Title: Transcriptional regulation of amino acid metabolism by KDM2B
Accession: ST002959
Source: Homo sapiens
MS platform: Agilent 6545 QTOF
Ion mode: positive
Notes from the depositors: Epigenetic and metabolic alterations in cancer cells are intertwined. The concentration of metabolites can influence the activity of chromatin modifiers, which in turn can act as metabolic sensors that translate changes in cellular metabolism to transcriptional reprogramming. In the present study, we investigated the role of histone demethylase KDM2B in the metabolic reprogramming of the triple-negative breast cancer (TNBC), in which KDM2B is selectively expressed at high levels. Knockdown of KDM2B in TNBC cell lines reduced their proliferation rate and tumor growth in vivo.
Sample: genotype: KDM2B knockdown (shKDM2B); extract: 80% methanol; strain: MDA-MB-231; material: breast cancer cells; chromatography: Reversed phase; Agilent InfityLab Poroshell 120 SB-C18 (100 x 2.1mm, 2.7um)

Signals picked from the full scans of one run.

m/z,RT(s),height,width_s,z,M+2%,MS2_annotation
335.1054,467,1.3e8,4,1,5,Penicillin G; C16H18N2O4S [M+H]+
620.0348,468,2.5e6,5,3,-,
285.6093,470,2.4e6,13,3,-,
204.1359,472,8.6e6,4,2,-,
407.2651,472,6.3e6,4,1,3,
432.2802,474,1.7e7,4,1,3,
249.4937,474,1.8e6,58,-,-,
279.1702,475,6.5e6,4,1,1,C15H23N2O3+
331.9878,475,3.4e6,61,1,-,
249.2427,483,2.2e6,59,2,-,
332.3222,485,2.4e6,57,-,-,
111.1170,492,1.8e7,4,1,-,C8H15+
129.1272,492,2.5e6,4,-,-,
192.1954,492,1.7e6,4,1,-,
476.3060,498,1.1e7,4,1,4,
393.1726,502,1.1e8,4,1,3,
185.1646,514,2.1e6,11,-,-,
520.3328,520,7.8e6,4,1,4,undecaethylene glycol; C22H46O12 [M+NH4]+
381.0998,524,4.6e6,4,2,-,
160.0423,529,1.9e6,5,1,-,
335.1046,529,1.8e6,5,1,4,Penicillin G; C16H18N2O4S [M+H]+
185.1647,532,2.0e6,9,1,-,
259.2378,538,1.6e6,4,2,-,
564.3591,539,4.3e6,4,1,6,C24H54NO13+
117.0909,541,3.0e6,5,-,-,
163.1324,542,1.4e7,5,1,-,
180.1592,542,5.8e6,5,1,-,
208.1904,542,3.4e6,5,1,-,
291.1157,548,1.6e6,4,1,4,
109.1015,551,1.5e8,5,1,-,
127.1117,551,3.2e7,5,1,-,C8H15O+
145.1220,551,2.7e7,5,1,-,
162.1484,551,3.3e6,5,-,-,C8H20NO2+
167.1041,551,3.0e6,5,1,-,
234.1866,551,2.4e6,5,1,-,
562.2981,554,1.8e6,5,1,-,
702.6212,554,1.6e6,5,1,-,
381.1104,554,5.3e6,4,1,3,
608.3843,556,2.0e6,5,1,6,C26H58NO14+
285.9251,557,3.8e6,6,3,-,
642.1883,560,1.8e6,6,1,8,
299.1480,564,1.8e6,5,1,-,C15H23O6+
309.2636,566,1.9e6,4,2,-,
295.9412,569,4.4e6,8,3,-,
218.2108,569,3.3e6,5,1,-,
285.2659,570,1.7e6,8,3,-,
309.1259,572,4.4e7,6,1,5,
353.1162,573,5.2e7,5,1,4,
335.2212,573,1.7e6,4,2,-,
381.1105,574,1.6e6,6,1,4,
163.1324,575,6.0e6,4,1,-,
208.1903,575,1.6e6,4,1,-,
290.5969,577,5.9e6,8,3,-,
435.3927,577,2.0e6,7,2,-,
199.1800,578,1.3e7,7,1,-,
88.0762,580,6.8e6,617,1,-,
175.0895,580,3.0e6,28,1,-,
159.1126,580,2.0e6,459,1,-,C7H15N2O2+
133.0793,580,1.7e6,7,-,-,
254.1015,580,1.7e6,4,1,-,
183.0776,580,1.6e6,6,1,-,
187.1260,585,1.8e6,33,-,-,
419.3146,586,1.8e6,35,1,5,
191.1275,588,2.5e6,5,1,-,C9H19O4+
335.1050,590,5.3e6,5,1,4,C16H19N2O4S+
316.2721,593,2.8e6,5,2,-,
572.3132,593,3.4e6,5,1,6,C22H46N5O12+
337.2590,595,4.9e6,4,1,-,
292.2011,596,5.6e6,4,1,-,
309.2275,596,2.0e6,4,1,-,
206.1382,597,2.1e6,6,1,-,
199.1800,598,6.0e6,7,1,-,C11H23N2O+
355.0627,602,5.2e7,6,1,4,
234.2060,602,3.0e6,5,1,-,
377.0452,602,1.9e6,6,1,5,
456.1261,609,5.3e7,5,1,8,
169.1332,619,4.1e6,11,-,-,
111.1168,619,1.7e6,5,1,-,C8H15+
456.1255,626,2.2e6,5,1,8,
456.1257,646,2.5e6,5,1,8,
216.1587,646,1.6e6,5,1,-,C11H22NO3+
367.1313,649,5.6e6,5,1,3,
679.4356,654,1.7e6,4,1,8,
456.1261,656,7.1e7,5,1,8,
335.1049,656,4.8e6,5,1,4,Penicillin G; C16H18N2O4S [M+H]+
160.0425,656,3.4e6,5,1,4,
478.1063,656,2.2e6,5,1,7,
380.1633,656,2.8e6,5,1,5,C18H26N3O4S+
236.0731,659,2.1e6,6,1,4,
219.0471,659,1.8e6,6,1,5,
367.1313,665,7.6e6,5,1,4,
213.1956,667,2.9e6,6,1,-,
679.4389,681,2.1e7,5,1,10,
340.2214,681,1.1e7,5,2,-,
367.1311,683,3.8e6,5,1,3,
161.1531,687,3.3e6,4,1,-,C9H21O2+
143.1427,687,2.6e6,6,1,-,
223.1438,688,1.8e6,6,1,-,C12H19N2O2+
214.0892,688,1.6e6,6,1,-,
133.1010,705,3.0e6,93,-,-,C10H13+
366.2987,710,3.0e6,5,2,-,
300.2774,710,6.7e6,4,2,-,
374.3138,710,1.7e6,6,2,-,
230.1745,714,9.1e6,5,1,-,C12H24NO3+
212.1639,714,4.6e6,5,1,-,C12H22NO2+
275.2322,714,3.1e6,5,1,-,
482.2345,715,2.1e6,4,1,5,
391.2694,716,3.3e6,4,1,2,
419.3004,716,3.3e6,5,1,3,
374.2433,716,2.3e6,4,1,-,
246.2422,719,2.7e6,4,1,-,
227.2114,721,2.4e6,6,-,-,C13H27N2O+
163.1116,724,2.0e7,4,1,-,
227.2115,729,3.9e6,5,1,-,
241.2268,729,2.4e6,5,1,-,
373.3061,729,2.2e6,4,2,-,
381.3221,730,2.1e6,6,2,-,
216.1956,734,4.6e6,5,1,-,C12H26NO2+
191.1639,735,1.7e6,5,-,-,
223.0958,738,5.0e6,4,1,-,
177.0543,738,4.2e6,4,1,-,C10H9O3+
268.1539,738,1.8e6,4,1,-,
251.1276,739,7.6e6,4,1,-,
233.1168,739,1.7e6,5,-,-,C14H17O3+
241.2269,749,1.0e7,5,1,1,
232.1904,751,2.6e6,5,-,-,
270.1694,754,1.7e6,4,1,-,
235.1324,754,1.6e6,7,-,-,
837.5298,758,2.4e7,4,1,13,
419.2694,758,1.4e7,4,2,-,
268.1539,760,3.2e6,5,1,-,
272.1847,765,2.4e6,5,1,-,
255.1584,765,2.1e6,5,1,-,
158.1538,768,4.4e7,5,1,-,
179.1061,771,3.4e6,5,-,-,
244.1903,773,1.2e8,4,1,1,
226.1799,773,5.0e7,4,1,1,
289.2477,773,2.2e7,3,1,1,
258.2059,773,6.3e6,4,1,-,
266.1721,773,3.9e6,5,1,-,
198.1848,773,2.9e6,4,-,-,C12H24NO+
487.3729,773,2.2e6,3,1,-,
240.1955,773,1.7e6,4,-,-,C14H26NO2+
412.2612,774,1.9e6,5,2,-,
419.2685,776,1.6e8,6,2,-,
837.5307,776,9.1e7,5,1,13,
430.2594,776,3.0e6,6,2,-,
441.7983,777,2.4e6,6,2,-,
241.2267,781,2.6e6,8,1,-,
228.1956,784,8.9e6,6,1,-,C13H26NO2+
225.1482,786,2.1e6,5,-,-,
279.0925,786,2.0e6,4,1,-,
451.3274,791,1.1e7,7,1,5,
751.5084,791,5.2e6,4,1,13,
398.2396,791,2.7e6,6,1,-,
419.3009,791,1.9e6,4,-,-,
393.2851,791,2.6e8,6,1,3,
376.2586,791,1.3e8,6,1,3,
421.3175,791,7.3e7,6,1,3,
768.5381,791,3.1e7,4,1,14,
449.3471,791,6.5e6,6,1,-,
408.2848,791,6.2e6,4,1,3,
796.5673,791,3.0e6,4,1,14,
463.3270,791,1.9e6,6,1,-,
427.2662,800,1.8e6,4,2,-,
211.1801,807,2.0e6,6,1,-,C12H23N2O+
411.2720,815,3.4e6,4,2,-,
311.1851,819,1.1e7,4,1,2,
356.2424,819,2.0e6,5,1,-,
274.2737,822,9.8e6,4,1,1,
463.2954,824,3.0e6,4,2,-,
211.1801,824,2.9e6,7,1,-,C12H23N2O+
528.6660,825,3.1e6,4,3,-,
792.4979,825,2.0e6,4,2,-,
258.2055,825,1.9e6,5,1,-,C14H28NO3+
785.4887,827,2.1e6,4,2,-,
255.2425,827,1.9e6,5,1,-,
295.1894,829,3.4e6,5,1,-,
191.1425,829,2.3e6,4,1,-,
334.2219,829,1.8e6,4,1,-,C16H32NO6+
241.2269,833,3.0e6,5,1,-,
230.2472,834,3.8e6,4,1,-,
195.1013,835,1.3e7,5,1,-,
167.0697,835,2.0e6,5,1,-,
290.2683,836,2.7e6,4,1,-,
200.2366,838,1.6e6,4,1,-,
294.2264,842,3.5e6,4,1,-,
332.1484,847,1.9e6,5,1,-,
230.2473,848,1.7e7,4,1,1,
305.2210,848,2.1e6,4,1,-,
283.2738,850,2.5e6,6,1,-,
269.2578,850,2.3e6,19,-,-,C16H33N2O+
172.1693,850,2.1e6,5,1,-,
303.2630,853,1.7e6,4,1,-,
258.2057,854,1.2e7,4,1,-,
407.1114,854,1.8e6,5,1,4,C23H19O7+
432.2371,856,9.8e6,4,1,4,
460.2676,856,4.2e6,4,1,5,
415.2101,856,3.7e6,4,1,4,
269.2578,864,2.1e6,6,1,-,
293.1734,867,2.0e6,4,1,-,C17H25O4+
272.2216,871,2.9e6,4,1,-,
304.2988,871,4.6e6,4,1,2,
325.2003,873,1.6e6,4,1,-,
228.1951,880,1.5e7,5,1,-,
242.2107,880,6.0e6,5,-,-,
319.2944,880,2.4e6,5,1,-,
343.2941,900,6.5e6,5,1,3,C19H39N2O3+
277.1789,900,2.0e6,4,1,-,
161.0955,900,1.7e6,4,1,-,
327.0774,902,3.3e6,4,1,-,
332.3302,902,2.2e6,4,1,3,
296.2217,906,4.4e7,5,1,2,
107.0492,906,3.9e6,5,1,-,
324.2528,906,2.4e6,5,1,-,
235.1685,910,8.6e6,4,1,-,
427.1171,912,3.6e7,5,1,5,
332.3302,915,6.1e6,5,1,3,
258.2787,916,4.1e7,5,1,1,
279.2059,917,7.8e7,5,1,2,
219.1738,917,8.3e6,5,1,-,
324.2639,917,5.3e6,5,1,2,
277.1790,918,4.7e6,5,1,-,
249.1842,919,8.5e6,5,1,-,
332.3308,929,1.1e7,4,1,3,
425.1379,932,3.7e6,5,1,-,
228.1950,934,4.7e6,24,-,-,C13H26NO2+
279.1583,936,1.3e7,5,1,-,
324.2156,936,1.8e6,4,1,-,
181.0489,937,1.8e6,6,-,-,
163.0386,937,1.7e6,5,-,-,
313.1428,939,1.3e7,5,1,-,
91.0545,939,1.6e6,5,1,-,
358.2004,939,2.2e6,5,1,-,
88.1125,941,4.7e6,109,-,-,
310.2009,941,2.6e7,4,1,2,C17H28NO4+
307.2006,941,1.6e7,4,1,2,
219.1741,941,1.3e7,4,1,1,
503.1472,941,3.7e6,6,1,8,
338.2319,941,3.3e6,4,1,3,C19H32NO4+
247.1685,941,2.2e6,4,1,-,C16H23O2+
352.2586,941,1.7e6,4,1,3,
88.0760,943,4.6e6,6,-,-,
279.1579,945,5.8e6,5,1,-,
200.2004,946,5.8e6,4,1,-,C12H26NO+
187.1260,949,1.7e6,38,1,-,
284.3304,950,2.1e6,5,1,-,
219.1740,952,4.2e7,4,1,1,
291.2065,952,4.1e7,4,1,-,
336.2642,952,8.1e6,4,1,-,
132.9579,958,2.8e6,251,-,-,
285.2420,960,1.2e7,5,1,-,C17H33O3+
271.2263,960,1.1e7,5,1,-,
288.2526,960,3.9e6,6,1,-,C16H34NO3+
316.2841,960,2.6e6,5,1,-,
360.3609,961,3.1e6,4,1,-,
164.9842,963,1.3e7,253,-,-,
173.9845,963,3.5e6,284,-,-,
399.2494,966,2.0e6,5,1,3,
441.1315,967,1.6e6,5,1,4,
255.2309,969,2.7e6,7,1,-,C16H31O2+
310.2370,970,7.3e6,4,1,-,C18H32NO3+
319.2011,971,3.7e6,4,1,3,C18H27N2O3+
360.3610,973,5.5e6,5,1,-,C25H46N+
371.3263,977,5.1e6,5,1,3,C21H43N2O3+
288.2526,980,2.7e6,4,1,-,C16H34NO3+
271.2255,980,2.1e6,5,-,-,
304.2471,980,3.2e6,4,1,-,
271.2258,990,4.2e6,4,1,-,
285.2419,990,2.3e6,5,1,-,
288.2526,990,1.8e6,4,1,-,C16H34NO3+
281.2464,992,2.2e6,4,1,-,C18H33O2+
284.2939,994,2.1e6,10,-,-,
255.2309,995,1.7e6,4,1,-,
228.1951,998,9.5e6,11,1,-,C13H26NO2+
244.1900,999,3.5e6,11,1,-,C13H26NO3+
431.3837,999,2.0e6,8,1,-,
271.2257,1004,3.6e6,4,1,-,C16H31O3+
285.2418,1004,1.8e6,5,1,-,
299.2573,1018,8.2e6,7,1,-,C18H35O3+
313.2730,1019,6.4e6,7,1,-,C19H37O3+
344.3144,1019,1.6e6,8,1,-,C20H42NO3+
219.1733,1020,1.7e6,7,1,-,
316.2838,1020,3.2e6,8,1,-,C18H38NO3+
271.2256,1022,2.5e6,4,-,-,
355.3672,1022,2.1e6,15,1,-,
283.2625,1022,2.0e6,13,1,-,
338.3410,1023,1.1e8,12,1,3,
383.3983,1023,1.2e7,12,1,3,
675.6760,1023,5.9e6,8,1,10,C44H87N2O2+
360.3224,1023,2.4e6,11,1,-,
251.0457,1025,7.8e6,4,1,-,
363.1703,1025,4.7e6,4,1,3,
408.2279,1025,2.3e6,3,1,6,
422.2885,1025,1.6e6,4,1,-,C24H40NO5+
376.3413,1027,7.9e6,7,1,3,MG 18:0; C21H42O4 [M+NH4]+
359.3142,1027,4.2e6,7,-,-,MG 18:0; C21H42O4 [M+H]+
310.3096,1028,1.0e7,7,1,2,
502.3156,1031,2.0e6,3,1,6,
379.2366,1033,7.8e6,4,1,-,
250.0852,1033,2.0e6,4,-,-,C16H12NO2+
102.1279,1035,1.9e7,300,-,-,C6H16N+
419.3147,1035,1.4e7,48,1,5,
316.2840,1038,1.8e6,5,1,-,
644.4938,1041,1.9e6,8,1,-,
391.2838,1044,1.0e7,6,1,4,
436.3417,1044,1.7e6,6,1,-,C26H46NO4+
600.4670,1045,1.9e6,8,1,7,
242.2471,1046,1.8e6,4,1,-,C15H32NO+
299.2570,1047,2.7e6,4,1,-,C18H35O3+
496.3391,1053,2.6e6,5,1,5,LPC 16:0; C24H50NO7P [M+H]+
299.2570,1060,2.3e6,4,1,-,C18H35O3+
464.3729,1061,2.6e6,44,-,-,C28H50NO4+
663.4518,1063,6.1e6,22,1,-,
570.4573,1064,4.7e6,10,1,-,C29H64NO9+
614.4822,1065,4.8e6,10,1,7,
658.5099,1065,2.7e6,9,1,10,
708.5093,1065,2.2e6,20,1,-,
680.4778,1067,3.6e6,23,1,12,
336.3253,1067,2.5e6,6,1,-,
456.4583,1067,3.1e6,32,1,4,
526.4308,1069,3.4e6,10,1,-,C27H60NO8+
482.4050,1069,1.6e6,10,1,-,
340.3568,1069,1.9e6,9,1,-,
256.2628,1072,7.6e6,4,1,-,
494.3185,1072,2.6e6,7,1,5,
537.5352,1075,8.5e6,22,-,-,
104.1071,1078,5.8e6,48,-,-,
538.5383,1080,3.2e6,24,-,-,
348.3101,1083,9.6e6,5,1,3,
331.2831,1083,8.0e6,5,1,2,
427.4319,1083,6.0e6,67,1,4,
433.3299,1083,3.5e6,41,-,-,
363.2736,1083,2.2e6,50,1,7,
353.2654,1083,2.1e6,4,1,-,
411.4007,1083,2.1e6,90,-,-,
313.2727,1083,2.0e6,5,1,-,
496.4203,1088,2.0e6,12,1,7,
540.4458,1089,3.0e6,6,1,6,
584.4728,1089,2.1e6,6,-,-,
88.1125,1090,6.9e6,181,-,-,
87.0808,1090,6.7e6,94,-,-,
566.5683,1092,1.9e6,30,1,-,
565.5655,1095,4.8e6,29,-,-,
366.3716,1095,1.6e6,11,1,-,
101.0963,1097,1.8e6,82,-,-,
133.0342,1108,1.9e6,37,-,-,
149.0117,1113,2.1e7,38,1,-,
181.0379,1113,3.7e6,33,-,-,
105.0718,1113,1.9e6,248,-,-,
116.9858,1114,8.5e6,40,-,-,
158.0119,1116,1.8e6,33,-,-,
166.9843,1122,2.1e6,207,-,-,
175.9847,1124,1.7e6,265,-,-,
151.0047,1150,4.1e6,76,1,-,
132.9579,1161,2.4e6,188,-,-,
118.9790,1165,4.4e6,91,-,-,
196.0025,1172,7.8e6,82,-,-,
136.9892,1183,2.2e6,92,-,-,
173.0285,1188,2.7e6,78,-,-,
